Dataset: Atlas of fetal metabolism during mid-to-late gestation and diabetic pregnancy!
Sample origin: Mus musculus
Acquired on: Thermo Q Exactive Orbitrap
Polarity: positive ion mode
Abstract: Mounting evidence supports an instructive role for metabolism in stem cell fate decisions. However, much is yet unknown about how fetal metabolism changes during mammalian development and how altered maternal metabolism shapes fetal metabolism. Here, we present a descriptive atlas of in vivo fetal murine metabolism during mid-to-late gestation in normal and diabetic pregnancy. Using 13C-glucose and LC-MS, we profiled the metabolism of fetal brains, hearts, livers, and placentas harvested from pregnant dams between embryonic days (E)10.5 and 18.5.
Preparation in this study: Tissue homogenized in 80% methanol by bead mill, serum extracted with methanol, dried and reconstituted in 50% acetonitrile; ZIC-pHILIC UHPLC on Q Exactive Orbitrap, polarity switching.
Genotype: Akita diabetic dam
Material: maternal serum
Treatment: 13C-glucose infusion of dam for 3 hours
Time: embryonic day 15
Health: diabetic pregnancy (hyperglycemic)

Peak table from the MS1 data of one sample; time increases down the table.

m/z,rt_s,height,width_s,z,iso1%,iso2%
143.9263,1036,5.0e4,24,-,-,-
89.0688,1036,4.0e4,21,-,-,-
172.9188,1036,3.7e4,41,-,-,-
104.0085,1036,1.3e4,14,-,-,-
157.9791,1039,1.4e4,21,-,-,-
218.1020,1046,5.9e3,25,-,-,-
118.1201,1046,5.9e3,238,-,-,-
666.6883,1050,6.9e3,14,-,-,-
766.6429,1050,6.9e3,14,-,-,-
146.1647,1050,5.8e3,300,-,-,-
228.1951,1054,9.8e3,224,-,-,-
212.0790,1054,7.1e3,54,-,-,-
488.7583,1054,5.5e3,14,-,-,-
242.8838,1054,5.4e3,14,-,-,-
366.8203,1057,2.9e4,25,-,-,-
320.8354,1057,1.5e4,21,-,-,-
612.7585,1057,1.1e4,21,-,-,-
592.7744,1057,8.0e3,15,-,-,-
512.8025,1057,6.8e3,14,-,-,-
450.8025,1057,6.7e3,22,-,-,-
163.0530,1057,5.9e3,185,-,-,-
430.8190,1057,5.3e3,14,-,-,-
308.8547,1057,5.2e3,15,-,-,-
306.8570,1061,2.4e4,29,-,-,-
238.8903,1061,2.1e4,25,-,-,-
196.8773,1061,1.8e4,32,-,-,-
212.1787,1061,1.8e4,22,-,-,-
208.9381,1061,1.7e4,29,-,-,-
574.8024,1061,1.3e4,25,-,-,-
372.8284,1061,1.2e4,29,-,-,-
490.8204,1061,8.4e3,18,-,-,-
516.8411,1061,7.3e3,14,-,-,-
596.7846,1061,6.7e3,14,-,-,-
282.8798,1061,6.3e3,22,-,-,-
212.9111,1061,5.5e3,22,-,-,-
368.8180,1061,5.2e3,15,-,-,-
197.1528,1061,3.7e3,50,-,-,-
266.8645,1064,7.7e4,29,-,-,-
328.8645,1064,3.8e4,25,-,-,-
350.8465,1064,2.0e4,32,-,-,-
412.8466,1064,1.5e4,25,-,-,-
112.9798,1064,1.4e4,32,-,-,-
268.8626,1064,1.2e4,25,-,-,-
200.9348,1064,9.4e3,47,-,-,-
152.9718,1064,9.2e3,32,-,-,-
316.8672,1064,9.1e3,25,-,-,-
196.9373,1064,8.9e3,32,-,-,-
390.8644,1064,7.9e3,18,-,-,-
244.9241,1064,7.2e3,47,-,-,-
218.8591,1064,6.0e3,22,-,-,-
144.9459,1064,5.6e3,25,-,-,-
182.9484,1064,5.2e3,40,-,-,-
330.8620,1064,5.0e3,14,-,-,-
372.8610,1064,5.0e3,14,-,-,-
434.8287,1064,5.0e3,18,-,-,-
456.8101,1064,4.9e3,25,-,-,-
192.9644,1064,4.4e3,18,-,-,-
184.9195,1068,1.7e5,47,-,-,-
156.9450,1068,2.9e4,47,-,-,-
222.9166,1068,2.2e4,43,-,-,-
290.8830,1068,2.0e4,40,-,-,-
212.1252,1068,2.0e4,18,-,-,-
272.0318,1068,1.9e4,61,-,-,-
234.9220,1068,1.3e4,43,-,-,-
290.9088,1068,1.3e4,43,-,-,-
394.8445,1068,1.2e4,43,-,-,-
211.9564,1068,1.2e4,83,-,-,-
500.8675,1068,1.1e4,36,-,-,-
454.8116,1068,9.4e3,75,-,-,-
558.8285,1068,8.9e3,25,-,-,-
235.9560,1068,8.5e3,79,-,-,-
300.8936,1068,8.1e3,50,-,-,-
356.8545,1068,7.5e3,43,-,-,-
277.1979,1068,7.0e3,297,-,-,-
268.9013,1068,6.9e3,40,-,-,-
258.8513,1068,6.4e3,14,-,-,-
322.9014,1068,6.4e3,75,-,-,-
312.0242,1068,6.4e3,43,-,-,-
212.9401,1068,6.2e3,68,-,-,-
235.1165,1068,5.7e3,300,-,-,-
476.7926,1068,5.2e3,22,-,-,-
250.8906,1071,5.6e4,40,-,-,-
312.8905,1071,3.0e4,43,-,-,-
180.9034,1071,2.6e4,68,-,-,-
158.9215,1071,2.0e4,75,-,-,-
142.0261,1071,2.0e4,115,-,-,-
334.8725,1071,1.6e4,47,-,-,-
356.8880,1071,1.5e4,93,-,-,-
228.9091,1071,1.3e4,40,-,-,-
396.8725,1071,1.2e4,40,-,-,-
290.9167,1071,1.0e4,114,-,-,-
266.9059,1071,1.0e4,43,-,-,-
274.9093,1071,9.2e3,75,-,-,-
278.9112,1071,8.7e3,65,-,-,-
147.0759,1071,8.0e3,314,-,-,-
242.8773,1071,7.6e3,54,-,-,-
228.0059,1071,7.4e3,82,-,-,-
344.8821,1071,7.3e3,25,-,-,-
374.8906,1071,7.1e3,29,-,-,-
356.0137,1071,7.1e3,54,-,-,-
144.9083,1071,5.9e3,36,-,-,-
144.8807,1071,5.7e3,29,-,-,-
542.8546,1071,5.5e3,29,-,-,-
145.9304,1071,5.4e3,40,-,-,-
478.8291,1071,5.2e3,47,-,-,-
218.0417,1075,1.4e4,86,-,-,-
220.8955,1075,8.8e3,57,-,-,-
377.9952,1075,4.4e3,22,-,-,-
418.8551,1075,4.3e3,22,-,-,-
440.8347,1075,4.2e3,50,-,-,-
175.9692,1075,3.7e3,15,-,-,-
212.1274,1079,2.8e4,64,-,-,-
378.8721,1079,1.8e4,254,-,-,-
312.8987,1079,1.5e4,104,-,-,-
318.8991,1079,8.5e3,86,-,-,-
484.8932,1079,7.8e3,104,-,-,-
202.8852,1079,7.0e3,50,-,-,-
150.0262,1079,4.6e3,132,-,-,-
210.0712,1079,4.2e3,65,-,-,-
128.9532,1082,1.9e5,265,-,-,-
168.9455,1082,1.1e5,181,-,-,-
296.9167,1082,1.7e4,114,-,-,-
460.8182,1082,5.8e3,61,-,-,-
236.8982,1082,4.2e3,25,-,-,-
234.9168,1086,2.8e4,128,-,-,-
206.9428,1086,1.4e4,216,-,-,-
180.9634,1086,9.9e3,178,-,-,-
212.0513,1086,9.2e3,29,-,-,-
250.9322,1086,9.0e3,206,-,-,-
560.7746,1086,4.5e3,36,-,-,-
289.9328,1090,1.7e4,206,-,-,-
362.0214,1090,5.8e3,128,-,-,-
540.8292,1090,5.7e3,111,-,-,-
118.0521,1090,4.9e3,32,-,-,-
177.0853,1090,4.0e3,72,-,-,-
384.8784,1090,3.8e3,29,-,-,-
100.0395,1090,3.6e3,18,-,-,-
438.8375,1093,1.8e4,251,-,-,-
186.9113,1093,1.0e4,107,-,-,-
219.0259,1093,6.3e3,97,-,-,-
544.8014,1093,6.2e3,121,-,-,-
380.8976,1093,5.9e3,167,-,-,-
528.8266,1093,4.7e3,86,-,-,-
360.8631,1093,4.6e3,132,-,-,-
177.1480,1093,4.1e3,40,-,-,-
140.9710,1097,4.1e4,296,-,-,-
175.1184,1097,1.8e4,227,-,-,-
184.9607,1097,1.1e4,296,-,-,-
226.9034,1097,5.7e3,79,-,-,-
112.0757,1097,5.6e3,307,-,-,-
118.0724,1097,5.5e3,300,-,-,-
358.9169,1097,5.4e3,93,-,-,-
328.9086,1097,5.4e3,213,-,-,-
198.1484,1097,4.9e3,279,-,-,-
212.1766,1100,3.6e4,97,-,-,-
122.0810,1100,3.3e4,385,-,-,-
117.0658,1100,5.4e3,276,-,-,-
538.7954,1100,3.9e3,72,-,-,-
147.1011,1100,3.5e3,32,-,-,-
367.9097,1104,1.1e4,299,-,-,-
212.0533,1104,8.6e3,54,-,-,-
400.8539,1104,4.9e3,50,-,-,-
434.8652,1108,1.5e4,306,-,-,-
300.9093,1108,4.8e3,107,-,-,-
204.9223,1108,4.4e3,36,-,-,-
391.9094,1108,4.3e3,78,-,-,-
164.9295,1111,3.2e4,247,-,-,-
212.1293,1111,3.1e4,32,-,-,-
362.8961,1111,1.6e4,299,-,-,-
390.8753,1111,1.6e4,153,-,-,-
406.8857,1111,1.4e4,295,-,-,-
274.9350,1111,1.2e4,153,-,-,-
462.8551,1111,6.7e3,227,-,-,-
284.9191,1111,5.9e3,153,-,-,-
188.0912,1111,5.1e3,253,-,-,-
198.1228,1111,3.6e3,25,-,-,-
142.9476,1115,4.8e4,309,-,-,-
228.9501,1115,1.4e4,302,-,-,-
262.9370,1115,1.1e4,302,-,-,-
306.9270,1115,9.7e3,299,-,-,-
159.9952,1115,7.3e3,295,-,-,-
236.1116,1115,4.3e3,121,-,-,-
116.1069,1115,4.1e3,97,-,-,-
139.0750,1115,4.1e3,36,-,-,-
286.2001,1115,3.6e3,47,-,-,-
439.8373,1115,3.6e3,18,-,-,-
221.0732,1115,3.5e3,75,-,-,-
218.9478,1118,3.1e4,299,-,-,-
118.0510,1118,5.0e3,83,-,-,-
239.1480,1118,3.9e3,43,-,-,-
187.1071,1118,3.7e3,32,-,-,-
212.0120,1122,3.2e4,86,-,-,-
142.9381,1122,3.9e3,68,-,-,-
205.1176,1122,3.7e3,72,-,-,-
143.0391,1125,1.6e5,320,-,-,-
212.0583,1125,2.8e4,32,-,-,-
212.1732,1125,2.6e4,21,-,-,-
458.8836,1125,8.8e3,288,-,-,-
236.9974,1125,7.4e3,292,-,-,-
524.8550,1125,7.3e3,284,-,-,-
151.0861,1125,5.1e3,61,-,-,-
440.8731,1129,8.0e3,284,-,-,-
340.9143,1133,3.1e4,299,-,-,-
394.8728,1133,4.6e3,118,-,-,-
216.1225,1133,4.5e3,232,-,-,-
197.1527,1136,4.3e3,42,-,-,-
119.0854,1136,4.3e3,107,-,-,-
331.0005,1136,4.2e3,39,-,-,-
266.9136,1140,4.9e3,110,-,-,-
335.1561,1140,4.2e3,50,-,-,-
161.0916,1140,3.9e3,32,-,-,-
422.8622,1143,1.9e4,302,-,-,-
468.8525,1143,5.6e3,284,-,-,-
89.0712,1143,5.5e3,265,-,-,-
118.0510,1143,4.4e3,57,-,-,-
275.9921,1143,3.7e3,28,-,-,-
212.0139,1147,3.3e4,28,-,-,-
278.9267,1147,8.2e3,285,-,-,-
91.0539,1147,4.1e3,78,-,-,-
299.9555,1150,5.0e3,231,-,-,-
111.0804,1150,4.2e3,61,-,-,-
145.0491,1150,4.1e3,89,-,-,-
148.0962,1154,6.3e3,320,-,-,-
240.9176,1154,5.2e3,142,-,-,-
377.9235,1154,4.7e3,46,-,-,-
185.0916,1154,3.8e3,21,-,-,-
202.0679,1157,2.2e4,284,-,-,-
203.0520,1157,1.1e4,314,-,-,-
522.8208,1157,6.6e3,247,-,-,-
161.0495,1157,4.9e3,128,-,-,-
219.9820,1161,5.0e4,299,-,-,-
212.1744,1161,3.4e4,25,-,-,-
177.1480,1161,4.4e3,46,-,-,-
232.1172,1161,4.1e3,53,-,-,-
220.9243,1165,1.2e4,298,-,-,-
189.1225,1165,4.1e3,125,-,-,-
376.8903,1165,3.8e3,28,-,-,-
552.8333,1168,6.2e3,278,-,-,-
110.0600,1168,4.3e3,32,-,-,-
454.8668,1172,9.6e3,263,-,-,-
536.8606,1175,1.1e4,280,-,-,-
419.8908,1175,8.2e3,284,-,-,-
405.1976,1175,5.7e3,229,-,-,-
242.9060,1175,5.3e3,195,-,-,-
297.9245,1175,5.2e3,125,-,-,-
118.0502,1175,5.0e3,178,-,-,-
180.1012,1175,4.4e3,111,-,-,-
200.1638,1175,4.2e3,74,-,-,-
206.1018,1175,3.7e3,42,-,-,-
212.1775,1179,3.9e4,28,-,-,-
212.0137,1179,3.4e4,25,-,-,-
453.8797,1179,4.7e3,32,-,-,-
199.0133,1179,4.5e3,127,-,-,-
181.1216,1179,4.0e3,18,-,-,-
216.1589,1182,4.0e3,114,-,-,-
102.0130,1186,8.2e3,313,-,-,-
187.0956,1186,5.3e3,245,-,-,-
221.9787,1186,5.0e3,256,-,-,-
279.0920,1186,4.5e3,32,-,-,-
124.0391,1186,4.5e3,143,-,-,-
239.1480,1186,4.3e3,50,-,-,-
286.2000,1186,4.1e3,28,-,-,-
322.9028,1186,3.9e3,64,-,-,-
111.0804,1186,3.7e3,39,-,-,-
108.0807,1186,3.5e3,21,-,-,-
212.1143,1189,9.5e3,114,-,-,-
144.0425,1189,7.2e3,310,-,-,-
134.0806,1189,5.4e3,303,-,-,-
331.0005,1189,4.4e3,46,-,-,-
445.1628,1189,4.2e3,35,-,-,-
239.0130,1193,5.8e3,278,-,-,-
138.0545,1193,4.5e3,188,-,-,-
384.9037,1196,1.2e4,291,-,-,-
690.7932,1196,5.7e3,220,-,-,-
142.9381,1196,4.6e3,95,-,-,-
151.0861,1196,4.4e3,39,-,-,-
126.0523,1203,1.6e4,277,-,-,-
240.0469,1203,1.1e4,291,-,-,-
212.0514,1203,9.8e3,92,-,-,-
133.0968,1203,6.7e3,292,-,-,-
244.9321,1203,5.4e3,173,-,-,-
330.2004,1203,4.9e3,32,-,-,-
297.9588,1207,5.0e4,301,-,-,-
418.8912,1207,4.4e4,287,-,-,-
173.0803,1207,7.3e3,327,-,-,-
476.8500,1207,6.2e3,263,-,-,-
394.9665,1207,5.2e3,255,-,-,-
198.1117,1207,4.7e3,35,-,-,-
222.9129,1207,4.6e3,36,-,-,-
377.9228,1207,4.2e3,29,-,-,-
498.8448,1207,4.0e3,35,-,-,-
212.1261,1211,3.4e4,21,-,-,-
171.1717,1211,5.5e3,28,-,-,-
119.0853,1211,5.3e3,67,-,-,-
101.0711,1211,4.8e3,182,-,-,-
554.8108,1214,7.1e3,271,-,-,-
338.8930,1214,6.6e3,256,-,-,-
200.9501,1214,6.5e3,285,-,-,-
117.1385,1214,4.0e3,49,-,-,-
212.0112,1218,3.3e4,64,-,-,-
162.0700,1218,1.6e4,313,-,-,-
414.8747,1218,3.9e3,39,-,-,-
544.8025,1218,3.9e3,28,-,-,-
158.0000,1218,3.8e3,39,-,-,-
95.0606,1218,3.8e3,25,-,-,-
76.0397,1221,2.7e4,329,-,-,-
315.0783,1221,5.0e3,239,-,-,-
362.0214,1221,5.0e3,21,-,-,-
171.0883,1221,4.9e3,71,-,-,-
300.2001,1221,4.6e3,256,-,-,-
161.0917,1221,4.3e3,28,-,-,-
232.1174,1221,3.8e3,35,-,-,-
296.9247,1225,4.2e4,295,-,-,-
223.9791,1225,7.5e3,281,-,-,-
460.8600,1225,4.5e3,200,-,-,-
152.0701,1225,4.2e3,195,-,-,-
96.0238,1225,4.0e3,50,-,-,-
212.1749,1228,3.9e4,84,-,-,-
394.8725,1228,4.0e3,25,-,-,-
315.1479,1228,4.0e3,60,-,-,-
188.1641,1228,3.9e3,24,-,-,-
286.2000,1228,3.6e3,18,-,-,-
656.8058,1232,4.7e3,253,-,-,-
276.9896,1232,4.0e3,18,-,-,-
197.1527,1235,4.4e3,28,-,-,-
213.9949,1235,3.8e3,42,-,-,-
360.8629,1235,3.8e3,21,-,-,-
254.0625,1239,4.8e3,42,-,-,-
445.1629,1239,4.5e3,39,-,-,-
178.9681,1242,2.1e4,288,-,-,-
114.0549,1242,6.6e3,327,-,-,-
205.1176,1242,4.3e3,110,-,-,-
360.9006,1246,9.4e3,253,-,-,-
210.0604,1246,6.9e3,292,-,-,-
110.0600,1249,4.7e3,77,-,-,-
183.1373,1249,4.4e3,195,-,-,-
181.1215,1249,4.2e3,98,-,-,-
122.0962,1249,3.7e3,28,-,-,-
378.8988,1253,3.5e4,283,-,-,-
142.0051,1253,2.9e4,299,-,-,-
199.9969,1253,6.0e3,246,-,-,-
359.9165,1253,4.9e3,142,-,-,-
297.9243,1253,4.9e3,77,-,-,-
193.1427,1253,4.7e3,220,-,-,-
376.9366,1253,4.6e3,245,-,-,-
390.0109,1253,4.3e3,125,-,-,-
199.9892,1253,4.3e3,39,-,-,-
295.9658,1253,4.2e3,39,-,-,-
375.9017,1256,8.1e3,277,-,-,-
298.9581,1256,5.9e3,271,-,-,-
253.9661,1256,5.8e3,235,-,-,-
91.0538,1256,3.9e3,24,-,-,-
300.9216,1260,2.2e4,284,-,-,-
538.8369,1260,1.4e4,266,-,-,-
256.9824,1260,1.3e4,304,-,-,-
274.9583,1260,1.3e4,280,-,-,-
313.9534,1260,9.9e3,273,-,-,-
572.8238,1260,8.6e3,238,-,-,-
332.0521,1260,5.9e3,210,-,-,-
354.0341,1260,5.8e3,281,-,-,-
466.9258,1260,5.4e3,178,-,-,-
139.0749,1260,4.4e3,165,-,-,-
453.8795,1260,4.1e3,66,-,-,-
300.9090,1260,4.0e3,39,-,-,-
225.1219,1260,4.0e3,60,-,-,-
215.0153,1263,1.6e4,325,-,-,-
257.9663,1263,1.3e4,270,-,-,-
138.0701,1263,7.0e3,292,-,-,-
198.0159,1263,6.3e3,267,-,-,-
236.1115,1263,5.0e3,104,-,-,-
178.9556,1263,4.9e3,267,-,-,-
252.9769,1263,4.3e3,88,-,-,-
212.1027,1267,2.5e4,217,-,-,-
316.9897,1267,8.6e3,274,-,-,-
176.9609,1267,5.9e3,203,-,-,-
168.0684,1267,5.5e3,299,-,-,-
212.0145,1270,3.5e4,42,-,-,-
212.0585,1270,3.3e4,31,-,-,-
156.0022,1270,1.9e4,249,-,-,-
150.0261,1270,4.5e3,150,-,-,-
189.1223,1270,4.2e3,42,-,-,-
154.0857,1270,4.0e3,42,-,-,-
274.9929,1274,5.0e4,273,-,-,-
274.9428,1274,3.4e4,284,-,-,-
216.0470,1274,2.1e4,277,-,-,-
196.9662,1274,2.0e4,295,-,-,-
120.0234,1274,2.0e4,313,-,-,-
251.9923,1274,8.1e3,259,-,-,-
81.0174,1274,6.7e3,327,-,-,-
197.1527,1274,5.0e3,63,-,-,-
279.0920,1274,4.3e3,69,-,-,-
161.0495,1274,4.0e3,111,-,-,-
197.0162,1277,1.2e5,284,-,-,-
273.9589,1277,1.1e5,287,-,-,-
351.9357,1277,7.3e4,276,-,-,-
188.1750,1277,7.3e4,101,-,-,-
195.9822,1277,5.6e4,291,-,-,-
198.0003,1277,5.4e4,288,-,-,-
374.9016,1277,5.2e4,287,-,-,-
251.9771,1277,4.1e4,273,-,-,-
